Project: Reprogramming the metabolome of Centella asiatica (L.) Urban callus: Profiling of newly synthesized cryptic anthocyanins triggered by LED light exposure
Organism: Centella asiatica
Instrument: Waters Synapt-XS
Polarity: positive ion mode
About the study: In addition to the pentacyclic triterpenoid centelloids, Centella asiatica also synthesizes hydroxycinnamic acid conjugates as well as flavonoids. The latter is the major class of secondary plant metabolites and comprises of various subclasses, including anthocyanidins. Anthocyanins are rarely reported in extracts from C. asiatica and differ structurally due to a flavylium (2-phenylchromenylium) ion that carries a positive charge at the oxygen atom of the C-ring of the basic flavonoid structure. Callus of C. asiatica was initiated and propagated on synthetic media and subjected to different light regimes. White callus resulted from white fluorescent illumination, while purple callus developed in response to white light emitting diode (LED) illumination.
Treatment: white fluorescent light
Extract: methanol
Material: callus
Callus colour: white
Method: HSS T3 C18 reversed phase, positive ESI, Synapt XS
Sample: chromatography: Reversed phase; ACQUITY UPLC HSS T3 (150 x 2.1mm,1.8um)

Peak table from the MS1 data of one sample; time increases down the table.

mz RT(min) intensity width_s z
545.232 5.97 2.2e2 2 -
389.074 5.99 3.1e2 10 -
224.146 5.99 2.2e2 6 -
203.157 6.00 4.6e2 4 -
314.104 6.00 2.7e2 2 -
319.111 6.00 2.0e2 3 -
213.062 6.00 2.0e2 1 -
242.208 6.01 5.8e2 4 -
171.168 6.01 2.6e2 2 -
279.161 6.01 2.2e2 3 -
187.144 6.01 2.1e2 2 -
389.081 6.01 2.8e2 3 -
248.191 6.01 2.1e2 2 -
280.121 6.02 2.8e2 10 -
389.070 6.02 2.3e2 1 -
384.151 6.03 5.3e2 4 -
356.181 6.04 3.2e2 3 -
315.134 6.04 2.9e2 5 -
195.137 6.04 2.2e2 2 -
256.156 6.04 4.7e2 3 -
194.132 6.04 2.4e2 4 -
598.245 6.04 2.2e2 3 -
603.207 6.04 2.2e2 4 -
213.143 6.05 5.5e2 4 -
423.235 6.05 3.4e2 4 -
277.672 6.05 2.6e2 1 -
191.011 6.05 2.4e2 3 -
391.123 6.05 2.3e2 5 -
268.107 6.05 3.4e2 4 -
158.977 6.05 2.7e2 3 -
378.208 6.06 2.4e2 3 -
158.017 6.07 2.8e2 7 -
243.153 6.07 1.9e2 1 -
224.152 6.08 3.4e2 5 -
279.159 6.08 2.4e2 2 -
187.142 6.08 2.1e2 7 -
276.198 6.08 3.1e2 1 -
356.187 6.08 2.2e2 4 -
356.182 6.09 2.0e2 2 -
176.091 6.10 2.9e2 3 -
200.006 6.10 4.2e2 6 -
158.972 6.10 3.0e2 2 -
231.073 6.10 4.2e2 6 -
283.191 6.10 3.8e2 3 -
349.085 6.10 3.2e2 3 -
265.179 6.10 2.7e2 4 -
431.169 6.11 3.7e2 3 -
451.160 6.11 2.2e2 1 -
313.155 6.11 2.1e2 5 -
280.120 6.11 2.8e2 3 -
289.094 6.12 3.7e2 3 -
249.080 6.12 3.2e2 2 -
451.165 6.12 2.5e2 3 -
191.011 6.12 2.6e2 8 -
299.130 6.13 2.4e2 3 -
194.136 6.13 2.0e2 5 -
247.184 6.13 2.6e2 3 -
280.123 6.13 2.4e2 4 -
195.138 6.14 2.5e2 5 -
158.976 6.15 3.2e2 15 -
333.081 6.15 2.4e2 2 -
174.142 6.15 2.0e2 3 -
249.084 6.15 2.6e2 5 -
415.154 6.15 4.1e2 4 -
561.256 6.15 1.9e2 3 2
588.287 6.16 5.6e2 4 -
171.164 6.16 3.0e2 13 -
356.184 6.16 2.2e2 3 -
247.190 6.17 2.2e2 2 -
361.170 6.18 3.1e2 3 1
247.145 6.18 2.1e2 1 -
229.140 6.19 2.4e2 2 -
394.201 6.19 1.9e2 5 -
430.174 6.19 3.1e2 2 -
325.118 6.19 2.8e2 4 -
231.070 6.20 2.7e2 4 -
351.207 6.20 2.4e2 3 -
158.017 6.20 3.0e2 7 -
561.263 6.20 2.3e2 2 -
217.124 6.21 2.9e2 1 -
224.148 6.21 2.9e2 13 -
561.248 6.21 2.8e2 3 2
325.122 6.21 3.0e2 10 -
243.103 6.21 2.2e2 3 -
200.007 6.22 3.5e2 11 -
385.148 6.22 1.9e2 5 -
280.122 6.22 2.8e2 6 -
349.089 6.23 2.2e2 3 -
222.145 6.23 2.1e2 2 -
171.164 6.23 2.8e2 6 -
317.114 6.24 2.9e2 2 -
222.139 6.24 2.4e2 3 -
361.104 6.24 1.9e2 4 -
275.680 6.24 1.9e2 2 -
217.127 6.24 1.9e2 3 -
191.011 6.24 2.4e2 4 -
445.239 6.24 2.2e2 1 -
421.262 6.24 1.9e2 2 -
421.278 6.25 1.9e2 1 -
203.158 6.26 3.1e2 3 -
499.237 6.27 4.0e2 3 -
386.254 6.27 2.7e2 2 -
565.212 6.27 2.4e2 2 -
355.267 6.28 2.0e2 7 -
473.181 6.28 2.2e2 6 -
190.093 6.29 2.7e2 3 -
144.093 6.29 4.5e2 2 -
159.106 6.29 4.4e2 3 -
146.072 6.29 3.7e2 3 -
571.224 6.30 2.0e2 2 -
349.084 6.30 2.3e2 4 -
285.120 6.30 2.3e2 1 -
565.213 6.30 2.1e2 2 -
144.095 6.31 4.6e2 3 -
211.126 6.31 3.2e2 3 -
473.178 6.31 2.2e2 2 -
170.076 6.31 5.4e2 4 -
363.145 6.32 2.4e2 1 -
280.121 6.32 3.0e2 1 -
194.135 6.32 2.8e2 11 -
171.166 6.34 2.1e2 4 -
323.150 6.34 2.5e2 2 -
701.278 6.34 2.2e2 2 -
721.211 6.34 1.9e2 2 -
699.298 6.34 2.3e2 2 -
305.143 6.34 2.1e2 1 -
250.084 6.35 2.6e2 1 -
270.215 6.36 3.6e2 3 -
730.213 6.36 4.0e2 2 -
358.133 6.36 3.4e2 7 -
433.107 6.36 2.1e2 6 -
199.115 6.36 5.6e2 5 -
213.058 6.36 4.8e2 5 -
280.119 6.36 2.5e2 2 -
285.157 6.37 5.6e2 3 -
305.139 6.37 3.1e2 2 -
715.260 6.37 2.6e2 4 -
209.573 6.37 4.5e2 5 -
259.139 6.37 2.3e2 6 -
409.130 6.37 2.3e2 6 -
189.056 6.37 2.2e2 3 -
400.217 6.37 6.0e2 4 1
730.230 6.37 4.2e2 4 -
230.088 6.37 3.8e2 7 -
220.140 6.37 3.0e2 2 -
158.974 6.37 2.1e2 3 -
247.186 6.37 2.0e2 5 -
382.204 6.38 4.9e2 3 -
227.159 6.38 3.4e2 3 -
715.241 6.38 2.8e2 2 -
195.142 6.38 2.1e2 5 -
701.272 6.38 3.9e2 5 -
699.287 6.38 2.9e2 3 1
730.245 6.39 2.5e2 2 -
230.084 6.39 2.8e2 1 -
341.166 6.39 2.3e2 4 -
730.215 6.39 2.1e2 2 -
224.148 6.39 3.0e2 11 -
701.297 6.39 1.9e2 1 -
545.323 6.39 1.9e2 3 -
233.170 6.40 4.1e2 5 -
677.305 6.40 2.1e2 2 -
187.144 6.40 1.9e2 5 -
363.149 6.42 2.5e2 2 -
408.162 6.42 2.4e2 3 -
203.157 6.42 5.3e2 3 -
171.165 6.42 2.7e2 7 -
359.127 6.42 4.5e2 3 -
611.222 6.42 2.1e2 6 -
354.174 6.43 4.9e2 4 1
280.124 6.43 3.0e2 1 -
195.139 6.43 2.4e2 4 -
433.189 6.43 2.2e2 1 -
270.215 6.43 6.6e2 3 -
400.217 6.44 4.4e2 4 -
176.089 6.44 3.9e2 3 -
330.208 6.44 2.5e2 4 -
699.292 6.44 2.5e2 4 1
311.152 6.45 4.2e2 4 -
158.017 6.45 2.6e2 14 -
336.161 6.45 3.5e2 6 -
304.136 6.45 2.8e2 2 -
191.011 6.46 2.4e2 9 -
180.164 6.47 3.6e2 3 -
356.135 6.47 3.0e2 2 -
261.146 6.47 6.0e2 3 -
289.107 6.47 3.1e2 4 -
611.212 6.47 2.6e2 6 -
453.246 6.47 2.3e2 2 -
290.113 6.48 2.6e2 7 -
158.976 6.48 2.5e2 9 -
423.211 6.48 1.9e2 2 -
336.155 6.49 3.4e2 2 1
375.222 6.50 2.0e2 2 -
234.154 6.50 3.1e2 3 -
205.112 6.50 2.6e2 3 -
213.142 6.51 3.6e2 3 -
247.189 6.52 2.2e2 21 -
194.136 6.53 1.9e2 5 -
379.126 6.54 2.2e2 3 -
